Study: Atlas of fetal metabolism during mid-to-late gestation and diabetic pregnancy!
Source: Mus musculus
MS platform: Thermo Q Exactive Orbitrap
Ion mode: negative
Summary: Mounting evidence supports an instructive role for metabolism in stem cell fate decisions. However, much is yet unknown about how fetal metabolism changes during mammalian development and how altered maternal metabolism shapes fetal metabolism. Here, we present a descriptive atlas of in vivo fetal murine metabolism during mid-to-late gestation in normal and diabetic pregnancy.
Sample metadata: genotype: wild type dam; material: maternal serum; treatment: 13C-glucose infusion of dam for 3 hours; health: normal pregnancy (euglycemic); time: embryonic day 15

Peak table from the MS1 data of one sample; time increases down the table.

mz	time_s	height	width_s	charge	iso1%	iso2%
596.7420	1093	1.4e4	72	-	-	-
716.6804	1093	1.3e4	36	-	-	-
676.6894	1097	5.1e4	71	-	-	-
182.9385	1097	4.7e4	18	-	-	-
594.7445	1097	4.0e4	90	-	-	-
616.7516	1097	1.5e4	61	-	-	-
105.0363	1097	1.5e4	358	-	-	-
718.6802	1097	1.4e4	32	-	-	-
118.9026	1097	1.1e4	50	-	-	-
419.8072	1097	1.1e4	25	-	-	-
516.7958	1100	4.8e4	190	-	-	-
100.9960	1100	2.8e4	169	-	-	-
644.7413	1100	2.1e4	186	-	-	-
888.6178	1100	2.0e4	93	-	-	-
429.8101	1100	1.7e4	36	-	-	-
141.0905	1100	1.1e4	43	-	-	-
538.7777	1104	6.4e4	183	-	-	-
375.8428	1104	1.9e4	129	-	-	-
485.7953	1104	1.9e4	75	-	-	-
399.8282	1104	1.9e4	54	-	-	-
660.7159	1107	3.7e4	90	-	-	-
782.6542	1107	3.1e4	89	-	-	-
184.9514	1107	3.0e4	238	-	-	-
363.8581	1107	2.9e4	79	-	-	-
493.7830	1107	2.4e4	61	-	-	-
433.8160	1107	2.2e4	100	-	-	-
638.7341	1107	2.1e4	82	-	-	-
766.6796	1107	2.0e4	79	-	-	-
391.8412	1107	1.9e4	65	-	-	-
446.8065	1107	1.6e4	179	-	-	-
182.9549	1111	8.9e4	200	-	-	-
371.8450	1111	3.1e4	93	-	-	-
184.9527	1111	2.8e4	213	-	-	-
94.9687	1111	2.4e4	29	-	-	-
604.7134	1111	1.4e4	97	-	-	-
424.8273	1115	3.9e4	179	-	-	-
470.8111	1118	3.6e4	196	-	-	-
486.7846	1118	2.6e4	114	-	-	-
482.7752	1118	2.3e4	108	-	-	-
666.7156	1118	1.2e4	39	-	-	-
872.6434	1118	1.2e4	36	-	-	-
269.2477	1118	1.0e4	83	-	-	-
472.8065	1122	8.6e4	183	-	-	-
534.7683	1122	2.1e4	89	-	-	-
95.0031	1122	1.9e4	57	-	-	-
474.8047	1122	1.9e4	115	-	-	-
586.7457	1122	1.8e4	196	-	-	-
367.8458	1122	1.7e4	111	-	-	-
438.8160	1122	1.5e4	143	-	-	-
281.2475	1122	1.1e4	32	-	-	-
138.9689	1122	1.0e4	36	-	-	-
578.7709	1125	2.3e4	175	-	-	-
704.6702	1125	1.6e4	50	-	-	-
507.7732	1125	1.5e4	65	-	-	-
502.7591	1125	1.3e4	58	-	-	-
118.0075	1129	1.3e4	333	-	-	-
132.9656	1129	1.2e4	25	-	-	-
440.8241	1129	1.1e4	36	-	-	-
155.1063	1129	1.1e4	21	-	-	-
404.8389	1133	3.3e4	196	-	-	-
588.7396	1133	1.7e4	129	-	-	-
496.7569	1133	1.2e4	25	-	-	-
182.9450	1136	3.5e4	36	-	-	-
94.9692	1136	2.3e4	54	-	-	-
582.7319	1136	1.8e4	97	-	-	-
120.0109	1136	1.4e4	365	-	-	-
364.8470	1140	3.7e4	136	-	-	-
182.9797	1140	3.4e4	43	-	-	-
526.7771	1140	1.4e4	97	-	-	-
473.7925	1140	1.3e4	79	-	-	-
184.9774	1140	1.2e4	25	-	-	-
185.1170	1140	1.1e4	43	-	-	-
253.9051	1143	1.6e4	193	-	-	-
296.8550	1143	1.3e4	129	-	-	-
658.7192	1143	1.2e4	36	-	-	-
125.0341	1143	1.1e4	39	-	-	-
566.7583	1147	1.9e4	146	-	-	-
510.8032	1147	1.6e4	164	-	-	-
82.0283	1147	1.0e4	54	-	-	-
182.9559	1151	8.1e4	75	-	-	-
293.8976	1151	1.9e4	203	-	-	-
461.7836	1151	1.6e4	90	-	-	-
204.8805	1151	1.1e4	119	-	-	-
449.8083	1151	1.0e4	39	-	-	-
184.9874	1154	4.2e4	167	-	-	-
245.9081	1154	1.8e4	193	-	-	-
387.8424	1154	1.6e4	36	-	-	-
688.6957	1154	1.6e4	43	-	-	-
137.0260	1154	1.4e4	36	-	-	-
182.8963	1158	1.0e5	39	-	-	-
183.0309	1158	6.3e4	14	-	-	-
308.8812	1158	2.9e4	200	-	-	-
184.9843	1158	2.2e4	57	-	-	-
395.8299	1158	1.1e4	39	-	-	-
430.8180	1158	1.1e4	18	-	-	-
94.9688	1161	2.4e4	218	-	-	-
94.9820	1161	2.1e4	68	-	-	-
460.7950	1161	1.7e4	111	-	-	-
560.7524	1161	1.2e4	32	-	-	-
182.9874	1165	1.1e5	43	-	-	-
95.0022	1165	1.7e4	160	-	-	-
118.9026	1165	1.2e4	86	-	-	-
453.7969	1168	2.4e4	175	-	-	-
480.7826	1172	2.8e4	182	-	-	-
495.7881	1172	1.5e4	139	-	-	-
256.8627	1172	1.4e4	115	-	-	-
598.7518	1172	1.3e4	142	-	-	-
116.9720	1172	1.2e4	159	-	-	-
222.0196	1172	1.1e4	21	-	-	-
397.8446	1172	1.0e4	57	-	-	-
466.8017	1175	2.2e4	182	-	-	-
550.7847	1175	1.3e4	107	-	-	-
766.6790	1175	1.2e4	79	-	-	-
182.9384	1179	6.5e4	43	-	-	-
116.9270	1179	5.3e4	189	-	-	-
182.9958	1179	3.3e4	75	-	-	-
221.1810	1179	1.3e4	104	-	-	-
100.9874	1179	1.2e4	43	-	-	-
88.0025	1179	1.0e4	90	-	-	-
502.7919	1183	1.0e4	36	-	-	-
402.8189	1186	1.3e4	86	-	-	-
169.0855	1186	1.1e4	54	-	-	-
382.8611	1190	3.0e4	174	-	-	-
182.9872	1193	9.4e4	29	-	-	-
229.9341	1193	1.3e4	82	-	-	-
206.9162	1193	1.3e4	68	-	-	-
371.9733	1193	1.2e4	231	-	-	-
398.8349	1197	2.2e4	199	-	-	-
456.7990	1197	1.5e4	115	-	-	-
435.8157	1197	1.3e4	25	-	-	-
143.0109	1197	1.2e4	122	-	-	-
366.8868	1201	2.2e4	114	-	-	-
320.8895	1201	1.7e4	194	-	-	-
570.7708	1201	1.4e4	168	-	-	-
377.9814	1204	2.2e4	135	-	-	-
146.9644	1204	1.5e4	111	-	-	-
457.8188	1204	1.4e4	82	-	-	-
269.2477	1204	1.1e4	65	-	-	-
350.8687	1208	2.7e5	186	-	-	-
184.8950	1208	3.1e4	32	-	-	-
454.8367	1208	2.9e4	196	-	-	-
500.8221	1208	2.3e4	172	-	-	-
343.8680	1208	1.6e4	100	-	-	-
417.8431	1208	1.2e4	86	-	-	-
351.8550	1208	1.2e4	57	-	-	-
872.6426	1208	1.1e4	47	-	-	-
540.7770	1208	1.1e4	32	-	-	-
422.8536	1208	1.0e4	61	-	-	-
334.8949	1211	1.5e5	114	-	-	-
182.8984	1211	1.0e5	58	-	-	-
182.9378	1211	8.0e4	22	-	-	-
348.8735	1211	4.4e4	186	-	-	-
522.8038	1211	3.7e4	103	-	-	-
352.8662	1211	1.9e4	189	-	-	-
548.7901	1211	1.8e4	150	-	-	-
456.8583	1211	1.3e4	96	-	-	-
383.8546	1211	1.2e4	89	-	-	-
294.9025	1215	2.2e5	118	1	4	-
400.8663	1215	9.1e4	100	-	-	-
166.0498	1215	2.8e4	244	-	-	-
224.9146	1215	2.5e4	128	-	-	-
372.8913	1215	2.5e4	121	-	-	-
408.8530	1215	1.9e4	82	-	-	-
429.8351	1215	1.7e4	54	-	-	-
450.8281	1215	1.6e4	125	-	-	-
346.8525	1215	1.6e4	149	-	-	-
264.9073	1215	1.6e4	124	-	-	-
490.8046	1215	1.6e4	114	-	-	-
96.9867	1215	1.5e4	189	-	-	-
482.8208	1215	1.3e4	100	-	-	-
407.8386	1215	1.1e4	29	-	-	-
204.9440	1215	1.0e4	71	-	-	-
448.8122	1215	1.0e4	32	-	-	-
388.8657	1219	4.0e4	182	-	-	-
464.8078	1219	3.9e4	157	1	47	-
372.8766	1219	3.2e4	193	-	-	-
328.8868	1219	3.2e4	186	-	-	-
280.8813	1219	2.1e4	174	-	-	-
387.8430	1219	1.6e4	78	-	-	-
277.9236	1219	1.6e4	89	-	-	-
418.8392	1219	1.5e4	107	-	-	-
244.9462	1219	1.4e4	57	-	-	-
562.7962	1219	1.3e4	100	-	-	-
506.8293	1219	1.2e4	61	-	-	-
190.9422	1219	1.1e4	53	-	-	-
310.8765	1222	4.3e5	200	-	-	-
183.0293	1222	1.2e5	61	-	-	-
234.9437	1222	4.7e4	212	-	-	-
185.0276	1222	3.8e4	68	-	-	-
445.8095	1222	2.8e4	135	-	-	-
101.9793	1222	2.7e4	235	-	-	-
376.8570	1222	2.4e4	79	-	-	-
440.8586	1222	2.3e4	118	-	-	-
564.7650	1222	1.9e4	185	-	-	-
355.8712	1222	1.8e4	61	-	-	-
487.8010	1222	1.6e4	50	-	-	-
351.8722	1222	1.3e4	93	-	-	-
750.7068	1222	1.2e4	25	-	-	-
433.9474	1222	1.1e4	78	-	-	-
171.1206	1222	1.0e4	25	-	-	-
442.8274	1226	3.4e4	146	-	-	-
394.8582	1226	2.9e4	193	-	-	-
628.7669	1226	1.3e4	100	-	-	-
379.8557	1226	1.3e4	79	-	-	-
389.8573	1226	1.2e4	39	-	-	-
494.8297	1226	1.2e4	64	-	-	-
206.9486	1229	2.3e5	153	-	-	-
416.8404	1229	2.0e5	175	-	-	-
200.9560	1229	1.3e5	167	-	-	-
300.9155	1229	3.3e4	121	-	-	-
240.8888	1229	2.9e4	238	-	-	-
306.9206	1229	2.3e4	164	-	-	-
384.8407	1229	2.1e4	149	-	-	-
426.8525	1229	1.9e4	117	-	-	-
396.8494	1229	1.3e4	89	-	-	-
378.8845	1229	1.2e4	57	-	-	-
432.8567	1229	1.2e4	72	-	-	-
312.9131	1233	8.6e4	114	-	-	-
272.9208	1233	5.6e4	128	-	-	-
182.9975	1233	3.6e4	46	-	-	-
178.9741	1233	3.5e4	255	-	-	-
94.9816	1233	2.3e4	36	-	-	-
460.8405	1233	1.5e4	121	-	-	-
373.8502	1233	1.4e4	74	-	-	-
438.8624	1233	1.4e4	89	-	-	-
375.8668	1233	1.2e4	50	-	-	-
582.7776	1233	1.2e4	64	-	-	-
395.8299	1233	1.0e4	29	-	-	-
162.9590	1237	1.6e5	128	-	-	-
456.8327	1237	6.4e4	175	-	-	-
316.8899	1237	3.2e4	202	-	-	-
182.9457	1237	2.9e4	32	-	-	-
437.8226	1237	2.9e4	86	-	-	-
393.9551	1237	2.6e4	191	-	-	-
426.8313	1237	1.6e4	121	-	-	-
572.7653	1237	1.6e4	168	-	-	-
100.9874	1237	1.2e4	21	-	-	-
542.7865	1237	1.1e4	38	-	-	-
504.7996	1237	1.1e4	21	-	-	-
240.9487	1237	1.0e4	57	-	-	-
266.9282	1240	7.9e4	132	-	-	-
282.9020	1240	7.1e4	214	-	-	-
74.0232	1240	2.0e4	345	-	-	-
322.8942	1240	1.9e4	196	-	-	-
311.8798	1240	1.8e4	186	-	-	-
386.8452	1240	1.6e4	114	-	-	-
444.8208	1240	1.4e4	124	-	-	-
268.9234	1240	1.3e4	93	-	-	-
234.9561	1240	1.3e4	148	-	-	-
400.8153	1240	1.1e4	64	-	-	-
184.9772	1240	1.1e4	18	-	-	-
184.9425	1240	1.0e4	18	-	-	-
182.8963	1244	9.8e4	53	-	-	-
332.9000	1244	3.3e4	121	-	-	-
498.7949	1244	2.9e4	135	-	-	-
448.8326	1244	2.7e4	139	-	-	-
391.8407	1244	1.2e4	35	-	-	-
544.7782	1244	1.2e4	121	-	-	-
182.9790	1247	3.6e4	39	-	-	-
476.8140	1247	2.5e4	208	-	-	-
260.9229	1247	2.1e4	139	-	-	-
672.7220	1247	1.1e4	153	-	-	-
292.9074	1251	1.9e4	146	-	-	-
420.8127	1251	1.1e4	53	-	-	-
435.8164	1251	1.0e4	31	-	-	-
442.8063	1254	1.8e4	174	-	-	-
488.8058	1254	1.0e4	28	-	-	-
276.8989	1257	2.0e4	160	-	-	-
381.8376	1257	1.2e4	49	-	-	-
183.0275	1261	1.1e5	17	-	-	-
171.0761	1261	3.4e4	81	-	-	-
358.8454	1261	2.5e4	198	-	-	-
362.8268	1261	1.3e4	164	-	-	-
658.7184	1261	1.1e4	45	-	-	-
206.9161	1261	1.1e4	35	-	-	-
221.1170	1261	1.0e4	39	-	-	-
342.8707	1265	2.0e4	167	-	-	-
558.7610	1265	1.2e4	63	-	-	-
116.9269	1268	4.8e4	28	-	-	-
360.8359	1268	1.3e4	39	-	-	-
184.9890	1271	3.2e4	31	-	-	-
327.9838	1271	2.9e4	249	-	-	-
458.8018	1271	2.2e4	202	-	-	-
442.7797	1271	1.2e4	49	-	-	-
184.8950	1275	2.9e4	91	-	-	-
514.7686	1275	2.3e4	210	-	-	-
182.9402	1275	2.0e4	28	-	-	-
94.9551	1275	1.6e4	84	-	-	-
296.8549	1275	1.3e4	81	-	-	-
402.8190	1275	1.1e4	63	-	-	-
256.8627	1279	1.4e4	84	-	-	-
580.7406	1279	1.1e4	56	-	-	-
102.0262	1279	1.0e4	179	-	-	-
236.8600	1282	8.0e4	63	-	-	-
260.9047	1282	1.9e4	73	-	-	-
94.9819	1282	1.7e4	92	-	-	-
409.9291	1282	1.7e4	102	-	-	-
278.8508	1282	1.6e4	88	-	-	-
343.9575	1282	1.3e4	53	-	-	-
254.8734	1282	1.2e4	56	-	-	-
496.7572	1282	1.0e4	28	-	-	-
182.9875	1285	9.6e4	32	-	-	-
332.8653	1285	2.0e4	213	-	-	-
200.9021	1285	1.6e4	95	-	-	-
238.8967	1285	1.1e4	81	-	-	-
308.8476	1285	1.0e4	46	-	-	-
492.7881	1289	2.6e4	191	-	-	-
336.8162	1289	1.3e4	46	-	-	-
134.9239	1289	1.3e4	115	-	-	-
266.8917	1289	1.3e4	63	-	-	-
238.8582	1293	1.7e4	63	-	-	-
420.7979	1293	1.5e4	42	-	-	-
245.9765	1293	1.5e4	257	-	-	-
322.8402	1293	1.3e4	56	-	-	-
474.7766	1293	1.2e4	32	-	-	-
221.8893	1293	1.1e4	109	-	-	-
636.7365	1293	1.1e4	46	-	-	-
182.9437	1296	2.3e4	21	-	-	-
387.9471	1296	1.3e4	53	-	-	-
156.9120	1296	1.2e4	53	-	-	-
236.9089	1296	1.0e4	46	-	-	-
250.9177	1300	3.9e4	202	-	-	-
124.0388	1300	3.4e4	406	-	-	-
222.0196	1300	2.3e4	80	-	-	-
94.9822	1300	1.4e4	49	-	-	-
349.9915	1300	1.4e4	152	-	-	-
298.8606	1300	1.3e4	56	-	-	-
508.7622	1300	1.3e4	56	-	-	-
135.0647	1300	1.2e4	181	-	-	-
101.0592	1303	3.4e5	18	-	-	-
386.8246	1303	2.7e4	56	-	-	-
408.8065	1303	2.2e4	67	-	-	-
374.8195	1303	1.4e4	70	-	-	-
271.8915	1303	1.3e4	84	-	-	-
306.0019	1307	2.0e4	108	-	-	-
192.9144	1307	1.8e4	80	-	-	-
103.9974	1307	1.6e4	301	-	-	-
272.8894	1307	1.4e4	74	-	-	-
270.8921	1310	1.1e5	84	-	-	-
210.9249	1310	8.2e4	88	-	-	-
330.8584	1310	6.2e4	70	-	-	-
292.8741	1310	3.1e4	108	-	-	-
146.9644	1310	1.6e4	45	-	-	-
270.9039	1310	1.5e4	87	-	-	-
371.8501	1310	1.2e4	97	-	-	-
182.9370	1314	1.0e5	10	-	-	-
174.9165	1314	2.8e4	126	-	-	-
310.8842	1314	2.5e4	98	-	-	-
150.9454	1314	1.5e4	127	-	-	-
287.9915	1317	1.9e4	195	-	-	-
394.8313	1317	1.6e4	59	-	-	-
558.7618	1317	1.1e4	28	-	-	-
95.0160	1317	1.0e4	91	-	-	-
370.8507	1321	6.4e4	94	-	-	-
392.8325	1321	4.1e4	133	-	-	-
352.8400	1321	3.2e4	73	-	-	-
430.8169	1321	2.5e4	106	-	-	-
452.7971	1321	1.7e4	70	-	-	-
552.7548	1321	1.6e4	77	-	-	-
183.0005	1321	1.6e4	39	-	-	-
408.8355	1321	1.4e4	110	-	-	-
101.0592	1324	3.4e5	21	-	-	-
120.9707	1324	2.2e5	375	-	-	-
182.9928	1324	4.1e4	28	-	-	-
174.9658	1324	1.3e4	94	-	-	-
372.8481	1324	1.2e4	49	-	-	-
154.9582	1328	8.8e4	104	-	-	-
331.8582	1328	1.1e4	49	-	-	-
274.9175	1328	1.0e4	38	-	-	-
172.9688	1331	3.7e5	107	-	-	-
154.9706	1331	5.7e4	70	-	-	-
176.9344	1331	4.8e4	108	-	-	-
106.0395	1331	3.7e4	55	-	-	-
109.0391	1331	3.2e4	59	-	-	-
255.9176	1331	2.6e4	89	-	-	-
83.0235	1331	2.5e4	59	-	-	-
536.7806	1331	2.1e4	117	-	-	-
256.9013	1331	1.9e4	294	-	-	-
232.9358	1331	1.8e4	106	-	-	-
121.0391	1331	1.5e4	333	-	-	-
82.0283	1331	1.2e4	113	-	-	-
492.8324	1331	1.1e4	49	-	-	-
336.9051	1331	1.1e4	38	-	-	-
294.9102	1334	4.9e4	132	-	-	-
251.9461	1334	3.7e4	85	-	-	-
232.9484	1334	3.6e4	56	-	-	-
292.9151	1334	2.6e4	62	-	-	-
185.0282	1334	2.6e4	44	-	-	-
198.9482	1334	2.3e4	83	-	-	-
173.9685	1334	2.1e4	87	-	-	-
118.9500	1334	1.8e4	162	-	-	-
414.8819	1334	1.1e4	38	-	-	-
252.9434	1338	2.6e4	89	-	-	-
276.9250	1338	2.6e4	52	-	-	-
138.9813	1338	1.8e4	296	-	-	-
370.8921	1338	1.7e4	48	-	-	-
352.8944	1338	1.4e4	55	-	-	-
183.0291	1341	1.0e5	52	-	-	-
176.9405	1341	1.9e4	193	-	-	-
78.9575	1341	1.8e4	333	-	-	-
